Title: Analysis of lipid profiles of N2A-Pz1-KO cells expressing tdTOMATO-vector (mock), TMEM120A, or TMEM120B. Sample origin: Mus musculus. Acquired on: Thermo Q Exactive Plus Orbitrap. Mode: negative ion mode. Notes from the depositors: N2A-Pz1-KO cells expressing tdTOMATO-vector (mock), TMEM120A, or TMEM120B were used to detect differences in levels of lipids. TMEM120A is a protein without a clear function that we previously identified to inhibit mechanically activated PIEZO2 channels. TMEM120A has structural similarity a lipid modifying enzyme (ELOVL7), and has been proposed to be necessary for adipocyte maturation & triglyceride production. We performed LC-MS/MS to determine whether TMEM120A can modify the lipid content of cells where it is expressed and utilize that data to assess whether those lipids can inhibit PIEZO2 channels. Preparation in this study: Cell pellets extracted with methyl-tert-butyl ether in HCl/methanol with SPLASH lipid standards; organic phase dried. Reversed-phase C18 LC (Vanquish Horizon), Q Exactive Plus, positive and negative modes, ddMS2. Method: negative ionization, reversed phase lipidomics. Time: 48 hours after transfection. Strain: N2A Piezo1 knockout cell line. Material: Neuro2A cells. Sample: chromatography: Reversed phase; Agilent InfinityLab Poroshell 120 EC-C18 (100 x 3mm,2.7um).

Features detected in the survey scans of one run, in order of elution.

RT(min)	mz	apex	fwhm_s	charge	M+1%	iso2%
9.41	1079.6303	7.3e4	8	-	-	-
9.41	365.2327	6.9e4	6	-	-	-
9.42	1094.6562	3.9e5	8	1	54	-
9.42	1157.6993	2.3e5	8	1	67	-
9.42	403.2678	2.0e5	21	-	-	-
9.42	361.2745	1.3e5	8	-	-	-
9.42	412.3429	1.1e5	17	-	-	-
9.42	319.2102	1.1e5	17	-	-	-
9.42	402.2713	9.6e4	17	-	-	-
9.42	1239.7029	9.2e4	7	-	-	-
9.42	1571.0235	9.1e4	5	-	-	-
9.42	411.0844	8.7e4	17	-	-	-
9.42	506.3142	8.6e4	5	-	-	-
9.42	311.2590	8.3e4	21	-	-	-
9.42	338.1316	6.9e4	28	-	-	-
9.42	428.1610	6.5e4	7	-	-	-
9.44	1021.6285	5.2e5	11	1	80	-
9.44	557.3205	2.5e5	8	1	24	-
9.44	403.1391	2.0e5	12	-	-	-
9.44	1131.6842	1.8e5	9	-	-	-
9.44	469.2934	1.5e5	14	-	-	-
9.44	239.1288	1.1e5	28	-	-	-
9.44	763.3287	1.1e5	8	-	-	-
9.44	698.3645	9.2e4	13	-	-	-
9.44	882.3609	8.6e4	6	-	-	-
9.44	890.5918	8.2e4	9	-	-	-
9.44	409.2722	7.2e4	10	-	-	-
9.44	253.1445	7.0e4	21	-	-	-
9.45	1120.6712	2.0e5	7	1	75	-
9.45	578.3104	1.6e5	11	-	-	-
9.45	211.1703	1.3e5	22	-	-	-
9.45	723.3732	1.2e5	15	1	50	-
9.45	653.3009	8.7e4	8	-	-	-
9.45	1099.6977	8.4e4	8	-	-	-
9.45	553.9300	8.2e4	11	-	-	-
9.45	442.2664	8.1e4	8	-	-	-
9.45	554.7584	7.4e4	9	-	-	-
9.45	485.0684	6.6e4	12	-	-	-
9.46	1047.6434	3.0e5	17	-	-	-
9.46	690.3010	1.1e5	19	-	-	-
9.46	443.2626	9.6e4	12	-	-	-
9.46	393.2409	9.0e4	15	-	-	-
9.46	480.2896	8.7e4	8	-	-	-
9.46	584.3395	7.8e4	8	-	-	-
9.46	531.3046	6.7e4	11	-	-	-
9.48	681.3244	5.6e5	12	-	-	-
9.48	546.2807	5.0e5	10	-	-	-
9.48	720.5191	2.8e5	13	1	44	-
9.48	363.1762	1.8e5	10	-	-	-
9.48	285.2433	1.2e5	15	-	-	-
9.48	649.3352	1.0e5	13	-	-	-
9.48	669.2776	1.0e5	11	-	-	-
9.48	686.3661	9.5e4	10	-	-	-
9.48	612.3045	9.5e4	6	-	-	-
9.48	532.2982	9.3e4	15	-	-	-
9.48	432.8674	8.1e4	8	-	-	-
9.48	405.1360	6.8e4	13	-	-	-
9.49	608.2963	6.3e5	12	1	29	-
9.49	304.1983	4.9e5	12	-	-	-
9.49	1019.6350	2.2e5	9	1	41	-
9.49	554.3104	2.2e5	25	1	34	-
9.49	401.1420	1.9e5	13	-	-	-
9.49	295.1581	1.9e5	10	-	-	-
9.49	1103.6318	1.1e5	11	-	-	-
9.49	466.1347	8.1e4	18	-	-	-
9.49	229.1808	7.1e4	23	-	-	-
9.49	755.4009	6.6e4	12	-	-	-
9.51	261.1877	4.0e5	12	1	23	-
9.51	694.5038	2.8e5	7	1	36	-
9.51	461.2671	2.5e5	17	1	36	-
9.51	214.1893	2.3e5	13	-	-	-
9.51	201.1745	2.2e5	9	-	-	-
9.51	548.4161	2.2e5	13	-	-	-
9.51	947.6146	1.1e5	6	1	67	-
9.51	259.1913	1.0e5	15	-	-	-
9.51	782.4844	9.1e4	13	-	-	-
9.51	422.2754	8.4e4	13	-	-	-
9.51	445.1794	6.9e4	6	-	-	-
9.51	802.5232	6.8e4	5	-	-	-
9.52	737.3884	3.5e5	10	1	44	-
9.52	579.3066	2.0e5	12	1	37	-
9.52	1048.6471	1.6e5	18	-	-	-
9.52	1046.6531	1.4e5	12	-	-	-
9.52	464.1377	1.2e5	12	-	-	-
9.52	753.3852	1.1e5	2	-	-	-
9.52	666.3612	8.8e4	5	-	-	-
9.52	1067.6336	8.3e4	12	-	-	-
9.52	439.1160	7.2e4	11	-	-	-
9.53	281.2485	2.1e5	24	-	-	-
9.53	467.2775	2.1e5	18	1	31	-
9.53	538.3141	1.9e5	7	-	-	-
9.53	1055.6308	1.3e5	10	1	53	-
9.53	390.2680	1.2e5	10	-	-	-
9.53	783.4322	1.1e5	13	-	-	-
9.53	592.3613	1.1e5	21	-	-	-
9.53	1078.6240	9.9e4	7	-	-	-
9.53	483.2619	9.8e4	6	-	-	-
9.53	303.2018	8.1e4	9	-	-	-
9.53	518.4056	6.9e4	5	-	-	-
9.53	233.0815	6.4e4	5	-	-	-
9.55	574.3148	1.9e5	12	1	34	-
9.55	628.2837	1.3e5	8	-	-	-
9.55	1003.6038	1.2e5	7	-	-	-
9.55	547.2842	1.1e5	9	-	-	-
9.55	263.1834	1.0e5	11	-	-	-
9.55	315.2538	7.0e4	6	-	-	-
9.56	235.1702	2.8e5	11	-	-	-
9.56	335.2171	2.4e5	14	-	-	-
9.56	727.3677	1.9e5	8	1	34	-
9.56	666.2991	1.5e5	7	-	-	-
9.56	260.1913	1.4e5	12	-	-	-
9.56	931.5811	1.3e5	8	-	-	-
9.56	396.2156	1.2e5	14	-	-	-
9.56	955.5831	1.1e5	8	1	41	-
9.56	365.2365	9.7e4	8	-	-	-
9.56	529.3019	9.3e4	15	-	-	-
9.56	668.3775	9.3e4	7	-	-	-
9.56	371.1937	7.5e4	14	-	-	-
9.56	341.1948	6.9e4	8	-	-	-
9.57	298.2466	3.4e5	25	-	-	-
9.57	421.2722	3.0e5	15	-	-	-
9.57	1005.5979	2.9e5	8	1	65	-
9.57	281.2487	2.9e5	7	1	25	-
9.57	534.2807	2.0e5	16	-	-	-
9.57	377.2270	1.8e5	4	-	-	-
9.57	769.4166	1.4e5	12	1	50	-
9.57	648.3873	1.1e5	9	-	-	-
9.57	356.1864	9.8e4	8	-	-	-
9.57	229.9694	9.5e4	10	-	-	-
9.59	664.4187	3.7e5	9	1	39	-
9.59	539.3177	1.1e5	6	-	-	-
9.59	305.2015	8.3e4	12	-	-	-
9.59	692.4154	7.0e4	11	-	-	-
9.59	374.2402	6.8e4	10	-	-	-
9.60	489.2771	5.8e5	13	1	39	-
9.60	586.3988	3.5e5	10	-	-	-
9.60	334.2233	1.3e5	15	-	-	-
9.60	516.3090	7.6e4	10	-	-	-
9.60	369.1967	6.9e4	16	-	-	-
9.62	1023.6443	6.9e5	13	1	65	24
9.62	1108.7570	2.4e5	9	-	-	-
9.62	1045.6494	2.3e5	8	-	-	-
9.62	669.4082	2.2e5	11	-	-	-
9.62	643.3808	1.7e5	17	-	-	-
9.62	726.4570	1.7e5	16	-	-	-
9.62	573.3902	1.1e5	12	-	-	-
9.62	580.8054	1.1e5	12	-	-	-
9.62	211.0975	9.9e4	47	-	-	-
9.62	1494.9747	9.8e4	8	-	-	-
9.62	501.3064	9.4e4	8	-	-	-
9.62	288.0305	8.3e4	35	-	-	-
9.62	1623.0510	8.1e4	5	1	93	-
9.62	678.3404	8.1e4	8	-	-	-
9.62	1106.6519	8.1e4	8	-	-	-
9.63	550.3143	6.4e5	18	1	36	10
9.63	583.3359	3.1e5	9	1	27	-
9.63	506.3137	2.7e5	8	1	37	-
9.63	313.2383	1.3e5	18	-	-	-
9.63	638.3201	1.2e5	8	-	-	-
9.63	579.9157	1.1e5	11	-	-	-
9.63	738.3512	9.6e4	8	-	-	-
9.64	648.3496	2.0e5	12	1	39	-
9.64	1163.6493	1.8e5	13	-	-	-
9.64	375.2365	1.2e5	10	-	-	-
9.64	362.2627	7.5e4	9	-	-	-
9.64	608.3558	6.4e4	8	-	-	-
9.66	583.3702	5.4e5	13	-	-	-
9.66	642.3771	3.4e5	17	-	-	-
9.66	556.3174	3.2e5	13	-	-	-
9.66	580.3810	2.5e5	13	1	42	-
9.66	580.3925	1.6e5	10	-	-	-
9.66	826.3723	1.6e5	10	1	64	-
9.66	1109.7603	1.3e5	8	-	-	-
9.66	756.4691	1.1e5	3	-	-	-
9.66	1265.7174	9.6e4	11	-	-	-
9.66	470.2547	8.3e4	10	-	-	-
9.66	1522.9946	7.8e4	7	-	-	-
9.66	590.3460	7.3e4	6	-	-	-
9.67	744.3686	5.8e5	9	1	38	-
9.67	1183.7144	2.9e5	9	1	60	25
9.67	507.3280	2.8e5	12	-	-	-
9.67	558.3144	1.2e5	11	-	-	-
9.67	579.9203	9.6e4	9	-	-	-
9.67	724.3807	8.3e4	9	-	-	-
9.67	409.2626	7.3e4	10	-	-	-
9.69	361.2594	3.1e5	13	-	-	-
9.69	341.2694	7.8e4	12	-	-	-
9.70	797.4474	2.8e5	13	1	52	-
9.70	1105.6477	1.3e5	13	-	-	-
9.70	387.0259	7.7e4	6	-	-	-
9.70	908.3766	6.6e4	4	-	-	-
9.71	217.0029	6.1e5	8	-	-	-
9.71	1006.6887	2.3e5	13	1	61	-
9.71	572.2973	1.1e5	11	-	-	-
9.71	828.4889	9.9e4	25	-	-	-
9.71	396.1791	9.0e4	21	-	-	-
9.71	387.2902	7.4e4	11	-	-	-
9.73	1081.6491	4.0e5	18	1	69	-
9.73	622.3125	1.6e5	17	-	-	-
9.73	1478.9436	1.5e5	8	1	91	-
9.73	1520.9894	1.4e5	12	1	67	-
9.73	1164.6529	1.3e5	10	-	-	-
9.73	541.2890	1.2e5	12	-	-	-
9.73	565.3113	6.9e4	8	-	-	-
9.73	745.4059	6.4e4	8	-	-	-
9.74	227.0539	4.4e5	28	1	11	-
9.74	537.3191	4.0e5	13	1	30	-
9.74	522.2999	2.7e5	8	1	28	-
9.74	477.9589	2.1e5	13	-	-	-
9.74	1003.5801	2.1e5	10	1	64	-
9.74	618.2886	1.5e5	9	1	62	-
9.74	1500.9255	1.1e5	6	-	-	-
9.74	539.3544	1.1e5	11	-	-	-
9.74	508.3040	1.1e5	8	-	-	-
9.74	1143.5857	8.4e4	7	-	-	-
9.74	267.1600	7.3e4	12	-	-	-
9.74	730.3531	6.4e4	20	-	-	-
9.76	227.1289	2.5e5	22	1	24	-
9.76	226.0576	2.1e5	58	-	-	-
9.76	477.9640	2.0e5	12	1	26	-
9.76	484.3310	1.0e5	11	-	-	-
9.76	241.1445	9.8e4	21	-	-	-
9.76	641.5216	8.0e4	9	-	-	-
9.76	261.0242	7.2e4	26	-	-	-
9.76	685.2017	6.7e4	15	-	-	-
9.77	225.1859	4.1e5	5	-	-	-
9.77	486.3406	4.1e5	13	-	-	-
9.77	506.2884	2.7e5	13	1	30	-
9.77	563.2713	2.2e5	14	1	26	-
9.77	1061.5820	1.5e5	14	-	-	-
9.77	478.6303	1.4e5	8	-	-	-
9.77	1049.6595	1.3e5	7	1	72	-
9.77	519.2701	1.3e5	17	-	-	-
9.77	1436.8987	1.2e5	7	-	-	-
9.77	566.3078	1.1e5	20	-	-	-
9.77	233.0452	9.1e4	8	-	-	-
9.77	600.2777	8.7e4	11	-	-	-
9.77	435.2753	8.6e4	13	-	-	-
9.77	578.2193	6.9e4	10	-	-	-
9.78	478.2781	6.2e5	12	-	-	-
9.78	478.6255	2.0e5	9	-	-	-
9.78	709.4303	1.5e5	23	1	36	-
9.78	636.2826	1.5e5	12	-	-	-
9.78	536.2518	1.3e5	17	-	-	-
9.78	690.4360	1.2e5	13	1	45	-
9.78	698.4260	1.2e5	11	-	-	-
9.78	1008.6172	1.1e5	7	-	-	-
9.78	1458.8801	1.0e5	4	1	70	-
9.78	451.2827	9.1e4	13	-	-	-
9.78	1002.6539	8.7e4	17	-	-	-
9.78	704.3167	8.1e4	8	-	-	-
9.78	267.1436	8.0e4	15	-	-	-
9.78	213.1495	7.0e4	13	-	-	-
9.80	630.3775	5.6e5	13	1	37	-
9.80	432.2459	1.1e5	7	-	-	-
9.80	278.1759	1.1e5	12	-	-	-
9.80	467.3336	7.8e4	12	-	-	-
9.81	538.3510	3.0e5	13	-	-	-
9.81	1061.7166	2.4e5	6	1	69	-
9.81	281.2488	2.0e5	20	-	-	-
9.81	983.6503	1.4e5	6	1	53	-
9.81	753.4779	8.2e4	14	-	-	-
9.83	433.2420	1.9e5	10	-	-	-
9.83	576.2710	1.4e5	13	-	-	-
9.83	602.3822	1.0e5	13	-	-	-
9.83	225.0612	6.4e4	8	-	-	-
9.84	510.3198	4.2e5	13	1	26	-
9.84	1041.6520	1.6e5	10	1	64	-
9.84	916.5704	1.5e5	13	1	53	-
9.84	466.3197	1.4e5	11	-	-	-
9.84	439.2736	1.3e5	13	-	-	-
9.84	708.4466	1.0e5	16	-	-	-
9.84	1021.7230	7.9e4	9	-	-	-
9.84	437.2592	7.9e4	8	-	-	-
9.84	613.3359	7.4e4	13	-	-	-
9.84	482.7553	7.1e4	8	-	-	-
9.84	1123.6561	7.0e4	8	1	66	-
9.84	543.3408	6.9e4	18	-	-	-
9.84	668.3774	6.6e4	6	-	-	-
9.85	466.3301	2.8e5	14	-	-	-
9.85	526.3510	2.7e5	13	1	41	-
9.85	651.3509	1.4e5	11	-	-	-
9.85	1062.5854	1.0e5	11	-	-	-
9.85	690.4000	8.7e4	8	-	-	-
9.87	568.3618	6.3e5	12	1	27	7
9.87	271.2278	5.8e5	10	1	16	-
9.87	724.3038	2.9e5	18	1	32	-
9.87	704.3743	2.0e5	16	-	-	-
9.87	388.2784	9.9e4	14	-	-	-
9.87	516.3222	9.7e4	12	-	-	-
9.87	596.3564	7.5e4	14	-	-	-
9.87	255.1601	6.5e4	17	-	-	-
9.88	227.2016	5.8e5	11	-	-	-
9.88	712.4415	3.2e5	13	1	50	11
9.88	647.5577	1.9e5	13	1	47	-
9.88	752.4743	1.7e5	14	-	-	-
9.88	1033.6862	1.3e5	6	-	-	-
9.88	273.1859	1.0e5	12	-	-	-
9.88	471.2622	7.3e4	6	-	-	-
9.89	217.0030	6.1e5	30	-	-	-
9.89	777.4216	2.4e5	12	1	46	-
9.89	576.3305	1.9e5	11	-	-	-
9.89	313.0784	8.8e4	8	-	-	-
9.89	451.3425	8.3e4	7	-	-	-
9.89	518.2863	7.5e4	12	-	-	-
9.91	1007.6137	1.8e5	15	-	-	-
9.91	226.1894	1.2e5	18	-	-	-
9.91	806.3079	1.0e5	18	-	-	-
9.91	1029.5952	8.5e4	8	1	47	-
9.91	419.2567	7.1e4	12	-	-	-
9.92	463.2830	4.2e5	17	1	27	-
9.92	984.6177	7.9e4	7	-	-	-
9.92	207.0309	6.5e4	39	-	-	-
9.94	217.0347	5.1e5	20	-	-	-
9.94	387.2751	4.0e5	14	-	-	-
9.94	610.3128	3.9e5	13	1	29	13
9.94	227.0540	3.2e5	30	-	-	-
9.94	692.3169	1.2e5	12	1	28	-
9.94	399.3227	9.6e4	10	-	-	-
9.94	1009.6658	7.0e4	13	-	-	-
9.95	211.1339	6.7e5	4	1	14	-
9.95	421.3171	1.7e5	12	1	25	-
9.95	239.0597	1.4e5	12	-	-	-
9.95	917.6026	8.2e4	6	1	41	-
9.95	310.2468	6.4e4	8	-	-	-
9.96	512.3353	3.9e5	12	1	31	-
9.96	520.3018	2.5e5	13	-	-	-
9.96	696.4094	2.4e5	17	1	43	-
9.96	432.3696	9.0e4	12	-	-	-
9.96	705.3777	7.7e4	9	-	-	-
9.96	564.3671	7.5e4	15	-	-	-
9.98	217.0348	5.5e5	18	-	-	-
9.98	602.3047	8.5e4	11	1	38	-
9.98	616.3620	7.2e4	13	-	-	-
9.99	349.2417	1.6e5	11	-	-	-
9.99	466.2940	1.4e5	13	-	-	-
10.01	227.2017	6.2e5	7	-	-	-
10.01	688.3825	1.3e5	18	-	-	-
10.02	516.3093	4.2e5	18	1	26	-
10.02	552.3665	1.3e5	12	-	-	-
10.02	985.6665	1.2e5	13	1	49	-
10.02	650.4401	9.4e4	12	1	42	-
10.02	492.3455	8.8e4	12	-	-	-
10.02	521.3051	8.0e4	10	-	-	-
10.02	724.4416	7.1e4	17	-	-	-
10.03	726.4574	1.2e5	12	-	-	-
10.03	812.3935	6.6e4	11	-	-	-
10.05	594.3774	5.3e5	14	1	29	6
10.05	648.3858	4.0e5	13	1	35	7
10.05	730.3898	1.5e5	13	1	33	-
10.06	309.2435	2.8e5	19	-	-	-
10.06	785.4482	1.0e5	11	1	52	-
10.08	640.4195	6.3e5	13	1	36	7
10.08	734.4622	7.4e4	18	-	-	-
10.10	587.3158	2.8e5	13	1	21	-
10.10	636.3880	8.4e4	18	1	38	-
10.10	208.9909	7.9e4	56	-	-	-
10.10	682.3950	6.7e4	13	-	-	-
10.12	771.4325	4.0e5	10	1	43	10
10.12	668.3155	2.7e5	15	1	38	9
10.12	462.2995	2.0e5	12	1	25	-
10.12	722.4245	8.0e4	13	-	-	-
10.13	439.2831	1.1e5	13	1	42	35
10.13	710.4259	9.5e4	13	1	29	-
10.13	375.2752	7.0e4	11	-	-	-
10.15	300.2049	1.9e5	12	-	-	-
10.15	546.3173	9.0e4	10	1	41	-
10.15	832.3234	7.6e4	11	-	-	-
10.15	504.3286	7.2e4	17	-	-	-
10.16	358.2962	1.6e5	13	1	22	-
10.16	825.4790	1.6e5	15	1	38	-
10.16	750.3216	1.4e5	13	1	43	-
10.16	381.2047	6.4e4	12	-	-	-
10.17	341.2696	1.3e5	13	-	-	-
10.19	492.3094	6.4e5	13	1	27	-
10.19	698.2877	5.5e5	13	1	38	10
10.19	671.2672	2.9e5	10	1	31	32
10.19	461.2908	2.2e5	13	-	-	-
10.19	594.3410	1.8e5	13	1	29	-
10.19	757.3301	1.4e5	10	-	-	-
10.19	681.2977	1.1e5	9	1	40	-
10.19	505.2922	6.5e4	14	-	-	-
10.20	221.0239	2.2e5	4	-	-	-
10.20	738.4564	1.6e5	18	1	38	-
10.20	580.3256	1.0e5	13	-	-	-
10.20	381.3373	8.9e4	16	1	32	-
10.23	799.4635	1.9e5	11	1	42	16
10.25	627.3514	1.3e5	13	1	31	-
10.25	323.2202	1.2e5	10	-	-	-
10.25	497.3248	7.8e4	13	-	-	-
10.25	321.2046	7.4e4	12	-	-	-
10.25	574.3128	6.7e4	12	-	-	-
10.26	554.3254	5.5e5	17	1	28	5
10.26	251.2016	5.4e5	20	1	23	-
10.26	413.2908	3.1e5	13	1	26	-
10.26	345.2260	1.7e5	11	-	-	-
10.26	346.2453	1.1e5	11	-	-	-
10.26	447.3327	1.0e5	16	1	24	-
10.26	344.2296	9.3e4	8	-	-	-
10.26	215.1288	8.0e4	12	-	-	-
